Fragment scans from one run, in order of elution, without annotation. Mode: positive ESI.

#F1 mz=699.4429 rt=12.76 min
669.484 100%
355.070 51%
427.252 35%
670.480 35%
359.035 26%
697.481 25%
667.461 25%
225.045 23%
637.493 19%
671.490 19%
429.084 18%
286.007 17%
457.267 17%
287.192 17%

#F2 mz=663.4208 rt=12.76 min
495.266 100%
421.267 58%
439.207 58%
551.325 45%
496.277 38%
661.469 31%
552.325 30%
577.464 30%
607.390 28%
197.076 25%
645.482 24%
155.041 24%
576.458 20%
617.411 18%

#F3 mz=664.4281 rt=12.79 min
551.327 100%
495.261 77%
608.398 51%
576.455 50%
607.390 48%
662.490 37%
123.040 34%
439.202 31%
157.124 28%
662.459 28%
421.270 27%
496.290 25%
604.518 25%
622.036 24%

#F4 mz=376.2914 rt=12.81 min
227.181 100%
176.122 38%
275.032 32%
308.192 29%
359.261 28%
204.152 27%
374.103 27%
276.141 27%
123.041 26%
184.003 26%
356.297 25%
359.017 21%

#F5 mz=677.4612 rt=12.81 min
435.282 100%
675.488 98%
590.475 80%
495.266 48%
551.327 31%
348.252 29%
659.495 29%
607.390 23%
436.287 22%
591.477 20%
663.454 15%
572.467 15%
433.263 12%
660.511 12%

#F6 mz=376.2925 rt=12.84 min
113.060 100%
97.067 86%
191.140 85%
225.036 79%
204.135 71%
109.100 66%
145.026 64%
295.208 63%
318.202 62%
193.119 60%
343.213 60%
250.146 60%
317.130 60%
203.105 59%

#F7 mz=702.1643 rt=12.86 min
355.069 100%
299.061 67%
359.028 59%
223.062 42%
356.070 37%
285.009 32%
225.042 26%
429.087 24%
371.100 24%
357.067 20%
360.026 19%
167.055 16%
300.061 15%
303.021 13%

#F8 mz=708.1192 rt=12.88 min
357.068 100%
299.061 59%
356.072 50%
355.068 50%
361.023 48%
358.067 47%
225.058 40%
301.059 38%
360.026 35%
359.031 31%
167.053 27%
362.027 26%
287.008 26%
223.060 26%

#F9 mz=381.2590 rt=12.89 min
336.226 100%
291.171 45%
279.166 33%
337.232 24%
234.108 21%
182.116 17%
206.118 17%
237.112 16%
112.077 15%
219.144 14%
235.146 14%
261.159 13%
379.201 12%
157.126 12%

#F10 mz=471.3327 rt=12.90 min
469.197 100%
469.398 53%
223.090 46%
197.104 45%
209.079 44%
181.084 42%
235.093 39%
125.018 39%
361.195 33%
279.159 31%
111.077 30%
316.200 30%
412.211 29%
123.119 28%

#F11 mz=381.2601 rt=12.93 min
291.169 100%
336.226 90%
234.112 59%
236.125 38%
337.232 26%
112.076 25%
178.089 22%
379.175 21%
263.182 21%
225.159 19%
179.102 19%
335.215 18%
263.133 17%
206.115 17%

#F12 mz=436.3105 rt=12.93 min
149.023 100%
179.036 17%
332.194 8%
150.023 7%
233.164 7%
303.080 7%
255.231 6%
165.101 6%
153.089 6%
391.263 6%
295.110 6%
433.233 6%
251.149 5%
123.077 5%

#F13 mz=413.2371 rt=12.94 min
301.140 100%
189.015 34%
302.144 12%
171.005 6%

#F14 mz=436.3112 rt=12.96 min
149.025 100%
196.066 11%
326.273 10%
149.117 10%
333.214 10%
376.325 10%
150.021 10%
237.107 10%
179.033 9%
378.243 9%
390.242 9%
179.052 9%
98.072 8%
335.248 8%

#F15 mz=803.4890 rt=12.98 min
413.266 100%
301.140 16%
414.272 13%
189.017 7%
349.171 6%
389.300 5%
237.110 5%
381.303 5%
415.261 5%
657.672 5%
191.180 5%
239.027 5%
323.140 4%
463.417 4%

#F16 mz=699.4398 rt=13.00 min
669.478 100%
427.255 27%
670.484 25%
355.069 22%
697.472 17%
287.195 16%
359.029 16%
457.254 15%
425.234 15%
667.472 12%
697.332 9%
286.220 9%
668.464 9%
223.063 8%

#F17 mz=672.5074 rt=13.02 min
308.256 100%
280.263 71%
251.236 66%
670.452 60%
145.061 48%
413.300 45%
395.292 34%
670.968 30%
326.272 28%
233.224 23%
278.248 16%
309.260 15%
252.237 14%
588.463 14%

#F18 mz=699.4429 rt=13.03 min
669.478 100%
697.477 38%
427.249 35%
670.480 28%
287.192 22%
355.071 21%
667.466 18%
299.064 11%
223.062 11%
181.083 10%
288.195 9%
668.464 9%
359.022 9%
311.142 8%

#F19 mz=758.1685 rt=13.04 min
299.060 100%
359.030 54%
167.057 45%
699.494 43%
239.095 36%
415.033 34%
225.044 28%
416.038 26%
355.069 24%
300.063 20%
700.493 19%
281.051 18%
429.089 15%
301.057 15%

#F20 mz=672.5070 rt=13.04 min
308.257 100%
670.450 89%
280.261 68%
145.061 61%
670.956 50%
326.268 47%
395.290 41%
413.299 39%
281.265 35%
306.246 34%
278.249 31%
251.235 25%
249.218 22%
411.281 19%

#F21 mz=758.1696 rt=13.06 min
299.061 100%
359.029 48%
355.068 34%
167.056 32%
239.094 32%
429.087 28%
699.487 27%
415.036 23%
281.049 21%
503.104 21%
300.059 20%
360.032 18%
225.041 15%
430.085 13%

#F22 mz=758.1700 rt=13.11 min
299.061 100%
359.027 54%
167.055 48%
239.095 42%
355.068 37%
300.062 35%
415.036 33%
225.042 31%
429.088 31%
281.051 28%
360.028 21%
699.490 19%
503.108 18%
301.060 17%

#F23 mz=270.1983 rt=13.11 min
225.158 100%
168.103 40%
207.147 21%
167.118 20%
226.151 14%
140.106 13%
126.093 10%
224.127 9%
179.116 8%
124.115 6%
98.060 5%
227.147 4%
170.087 4%

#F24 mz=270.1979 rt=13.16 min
225.160 100%
168.101 27%
207.148 20%
167.117 17%
226.162 17%
140.109 15%
226.142 15%
98.061 10%
169.092 9%
126.093 9%

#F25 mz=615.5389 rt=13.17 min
613.563 100%
207.103 47%
99.043 45%
239.107 45%
560.470 44%
583.371 42%
446.236 42%
157.105 42%
427.929 40%
613.424 40%
191.183 39%
285.032 38%
137.059 37%
207.035 37%

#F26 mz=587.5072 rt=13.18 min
137.056 100%
585.478 72%
296.192 71%
585.511 71%
186.054 67%
209.081 60%
215.138 58%
545.564 48%
197.082 47%
569.476 47%
473.401 46%
249.108 45%
413.178 45%
379.219 45%

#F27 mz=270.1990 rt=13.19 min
225.160 100%
168.103 48%
207.150 33%
226.146 28%
167.119 18%
98.062 18%
140.106 13%
126.092 11%
224.130 9%
167.071 8%
169.102 6%
144.045 5%
179.115 5%
212.124 5%

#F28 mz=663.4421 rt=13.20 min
661.490 100%
405.275 67%
551.327 62%
646.474 49%
421.267 44%
603.503 39%
607.397 27%
576.467 25%
550.446 23%
489.426 23%
233.048 22%
406.265 21%
255.236 21%
439.251 20%

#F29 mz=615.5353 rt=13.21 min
559.519 100%
355.073 72%
299.055 59%
202.155 57%
110.072 56%
295.145 47%
266.182 46%
283.112 45%
613.480 44%
281.046 44%
268.002 43%
191.031 42%
376.317 42%
177.100 41%

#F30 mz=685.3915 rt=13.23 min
427.259 100%
428.252 58%
609.381 52%
655.476 50%
316.999 47%
552.332 46%
553.333 42%
440.203 39%
427.335 36%
355.063 36%
345.154 30%
293.170 30%
295.014 30%
211.091 29%

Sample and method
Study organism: Colostethus panamansis
Mass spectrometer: maXis
Study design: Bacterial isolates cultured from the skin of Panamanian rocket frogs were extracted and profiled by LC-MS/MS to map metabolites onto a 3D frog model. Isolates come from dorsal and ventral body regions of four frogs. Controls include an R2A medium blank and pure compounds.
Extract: ethyl acetate
Setting: dorsal skin
Medium: R2A broth
Study: 3D molecular cartography of the Panamanian rocket frog Colostethus panamansis (Dendrobatidae)
